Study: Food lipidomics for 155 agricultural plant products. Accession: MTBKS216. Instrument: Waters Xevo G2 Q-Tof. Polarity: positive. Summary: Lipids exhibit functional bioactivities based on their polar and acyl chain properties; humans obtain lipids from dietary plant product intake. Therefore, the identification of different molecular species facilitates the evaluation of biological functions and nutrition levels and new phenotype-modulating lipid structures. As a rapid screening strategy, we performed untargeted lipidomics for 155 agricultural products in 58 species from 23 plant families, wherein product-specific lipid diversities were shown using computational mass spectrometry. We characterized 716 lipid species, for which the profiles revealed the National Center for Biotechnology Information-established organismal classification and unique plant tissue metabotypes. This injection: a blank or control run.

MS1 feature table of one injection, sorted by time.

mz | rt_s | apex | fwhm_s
149.935 | 3 | 3.8e2 | 2
197.999 | 3 | 1.9e2 | 1
195.006 | 3 | 1.7e2 | 1
258.114 | 4 | 2.3e2 | 3
172.150 | 4 | 4.8e2 | 1
251.177 | 4 | 1.7e2 | 2
149.023 | 5 | 3.4e2 | 1
146.980 | 5 | 3.4e2 | 3
147.937 | 5 | 3.7e2 | 2
188.957 | 5 | 4.8e2 | 3
391.287 | 5 | 2.1e2 | 2
144.986 | 7 | 2.9e2 | 2
279.095 | 7 | 1.8e2 | 3
207.160 | 7 | 2.1e2 | 3
146.985 | 7 | 2.0e2 | 3
199.170 | 7 | 2.5e2 | 4
185.115 | 7 | 2.6e2 | 2
171.141 | 8 | 3.8e2 | 2
169.133 | 9 | 2.6e2 | 2
144.984 | 9 | 4.0e2 | 1
279.153 | 9 | 3.8e2 | 3
279.093 | 10 | 1.7e2 | 2
169.128 | 10 | 2.1e2 | 2
139.120 | 11 | 2.1e2 | 1
156.140 | 12 | 3.1e2 | 3
188.954 | 13 | 4.6e2 | 1
182.980 | 13 | 3.4e2 | 2
182.986 | 13 | 5.4e2 | 2
169.132 | 13 | 3.5e2 | 2
155.968 | 13 | 2.5e2 | 2
279.096 | 13 | 2.2e2 | 2
216.032 | 13 | 1.6e2 | 2
146.977 | 14 | 4.3e2 | 2
189.957 | 14 | 2.1e2 | 2
149.022 | 14 | 1.6e2 | 3
277.180 | 15 | 1.7e2 | 2
283.175 | 15 | 1.6e2 | 4
327.002 | 15 | 2.8e2 | 2
139.042 | 15 | 3.3e2 | 1
227.202 | 15 | 2.4e2 | 2
107.966 | 15 | 2.2e2 | 2
169.136 | 16 | 2.3e2 | 3
213.182 | 16 | 2.0e2 | 3
130.156 | 16 | 5.4e2 | 2
199.173 | 16 | 5.2e2 | 2
167.141 | 16 | 1.9e2 | 3
239.085 | 16 | 1.9e2 | 2
199.097 | 16 | 4.9e2 | 2
118.085 | 16 | 4.8e2 | 1
173.076 | 16 | 3.4e2 | 2
129.054 | 16 | 2.7e2 | 3
182.190 | 16 | 2.3e2 | 2
219.176 | 16 | 2.2e2 | 2
228.192 | 16 | 1.9e2 | 2
141.090 | 16 | 1.7e2 | 2
190.952 | 16 | 5.4e2 | 4
172.134 | 16 | 4.7e2 | 1
181.158 | 16 | 3.3e2 | 3
129.048 | 16 | 2.2e2 | 3
217.109 | 17 | 2.7e2 | 2
153.093 | 17 | 2.2e2 | 3
147.937 | 17 | 2.1e2 | 3
172.131 | 17 | 4.1e2 | 2
215.123 | 17 | 2.7e2 | 4
187.096 | 17 | 2.6e2 | 3
237.112 | 17 | 1.9e2 | 2
169.082 | 17 | 3.4e2 | 2
128.108 | 17 | 2.8e2 | 1
117.087 | 17 | 2.4e2 | 3
139.107 | 17 | 2.4e2 | 1
129.101 | 17 | 1.9e2 | 2
135.099 | 17 | 5.7e2 | 2
194.115 | 17 | 5.4e2 | 2
170.130 | 17 | 4.0e2 | 4
193.142 | 18 | 4.2e2 | 3
199.170 | 18 | 3.0e2 | 1
183.101 | 18 | 4.9e2 | 5
139.049 | 18 | 3.0e2 | 3
107.070 | 18 | 1.6e2 | 4
207.138 | 18 | 2.6e2 | 1
171.101 | 19 | 2.1e2 | 1
391.293 | 19 | 1.7e2 | 3
143.107 | 19 | 1.6e2 | 3
169.128 | 19 | 4.9e2 | 2
201.150 | 19 | 2.6e2 | 3
194.108 | 19 | 3.6e2 | 2
101.061 | 19 | 3.1e2 | 2
135.096 | 19 | 2.6e2 | 1
167.105 | 19 | 2.6e2 | 6
227.171 | 19 | 1.9e2 | 3
214.186 | 19 | 1.8e2 | 2
155.104 | 20 | 4.1e2 | 2
149.062 | 20 | 1.8e2 | 1
182.190 | 20 | 3.1e2 | 2
163.131 | 20 | 5.3e2 | 2
139.051 | 20 | 1.6e2 | 2
227.167 | 21 | 2.9e2 | 3
131.105 | 21 | 2.3e2 | 2
211.133 | 21 | 4.9e2 | 2
209.153 | 21 | 2.8e2 | 3
196.996 | 21 | 5.5e2 | 2
170.128 | 21 | 5.3e2 | 2
146.978 | 21 | 2.5e2 | 3
141.091 | 21 | 1.9e2 | 3
199.177 | 22 | 1.7e2 | 2
144.981 | 22 | 5.9e2 | 3
207.162 | 22 | 4.4e2 | 3
190.954 | 22 | 4.4e2 | 3
183.143 | 24 | 2.7e2 | 2
155.975 | 24 | 5.7e2 | 6
219.177 | 24 | 2.4e2 | 2
170.133 | 25 | 5.0e2 | 3
193.158 | 25 | 2.0e2 | 2
147.934 | 25 | 5.1e2 | 2
237.186 | 25 | 2.4e2 | 2
177.058 | 25 | 2.3e2 | 2
188.962 | 25 | 5.5e2 | 4
182.985 | 25 | 5.1e2 | 6
169.137 | 25 | 2.5e2 | 3
144.982 | 26 | 4.4e2 | 4
205.143 | 26 | 3.6e2 | 3
198.007 | 26 | 2.0e2 | 2
155.118 | 26 | 1.9e2 | 2
182.988 | 26 | 5.6e2 | 4
228.200 | 26 | 4.3e2 | 4
171.106 | 27 | 1.8e2 | 3
190.959 | 27 | 5.5e2 | 6
198.185 | 27 | 1.7e2 | 3
163.079 | 27 | 1.6e2 | 2
229.199 | 28 | 3.5e2 | 1
207.162 | 28 | 2.7e2 | 1
155.983 | 28 | 2.3e2 | 2
205.147 | 28 | 4.5e2 | 1
170.127 | 29 | 5.8e2 | 6
146.984 | 29 | 2.3e2 | 7
228.198 | 29 | 3.5e2 | 2
170.122 | 29 | 2.8e2 | 2
255.161 | 29 | 4.9e2 | 3
170.133 | 29 | 4.6e2 | 1
391.286 | 29 | 3.0e2 | 3
279.091 | 30 | 3.4e2 | 2
177.058 | 30 | 2.5e2 | 2
141.093 | 30 | 2.9e2 | 2
158.158 | 30 | 2.0e2 | 3
237.113 | 31 | 2.1e2 | 1
149.023 | 31 | 3.9e2 | 2
158.153 | 32 | 3.6e2 | 1
216.029 | 32 | 2.8e2 | 2
146.979 | 32 | 2.8e2 | 3
144.981 | 32 | 5.7e2 | 2
147.938 | 32 | 2.5e2 | 2
198.008 | 32 | 2.1e2 | 2
228.195 | 32 | 4.6e2 | 3
215.024 | 33 | 1.9e2 | 3
250.214 | 33 | 1.8e2 | 2
146.977 | 34 | 2.2e2 | 2
199.168 | 34 | 2.2e2 | 3
237.110 | 34 | 1.9e2 | 2
155.973 | 34 | 5.5e2 | 5
195.179 | 34 | 3.0e2 | 2
169.134 | 34 | 2.3e2 | 6
158.152 | 35 | 2.6e2 | 2
227.198 | 35 | 2.3e2 | 3
167.107 | 35 | 1.7e2 | 2
234.057 | 35 | 1.6e2 | 2
301.215 | 36 | 3.4e2 | 1
146.984 | 36 | 5.0e2 | 1
182.981 | 37 | 5.2e2 | 4
177.055 | 37 | 3.6e2 | 1
391.272 | 37 | 3.1e2 | 2
251.182 | 37 | 2.1e2 | 2
207.166 | 37 | 2.1e2 | 3
209.152 | 37 | 1.6e2 | 1
173.155 | 37 | 3.0e2 | 4
250.210 | 37 | 2.5e2 | 2
131.106 | 37 | 2.1e2 | 2
199.170 | 37 | 2.2e2 | 2
170.131 | 38 | 4.7e2 | 7
227.202 | 39 | 2.9e2 | 2
205.069 | 39 | 1.8e2 | 1
190.951 | 39 | 5.6e2 | 3
288.282 | 40 | 4.8e2 | 1
146.982 | 40 | 3.0e2 | 3
149.024 | 40 | 2.4e2 | 4
142.122 | 41 | 2.0e2 | 2
182.982 | 42 | 4.6e2 | 1
155.978 | 42 | 3.4e2 | 3
144.983 | 42 | 5.1e2 | 3
147.936 | 43 | 4.7e2 | 5
172.172 | 43 | 1.8e2 | 2
199.167 | 43 | 2.3e2 | 2
144.979 | 43 | 3.2e2 | 1
146.984 | 43 | 3.3e2 | 2
144.984 | 44 | 5.5e2 | 2
215.023 | 44 | 2.5e2 | 2
172.149 | 44 | 1.8e2 | 3
188.963 | 44 | 4.1e2 | 2
182.985 | 44 | 5.3e2 | 2
234.054 | 44 | 1.7e2 | 2
391.282 | 45 | 3.6e2 | 5
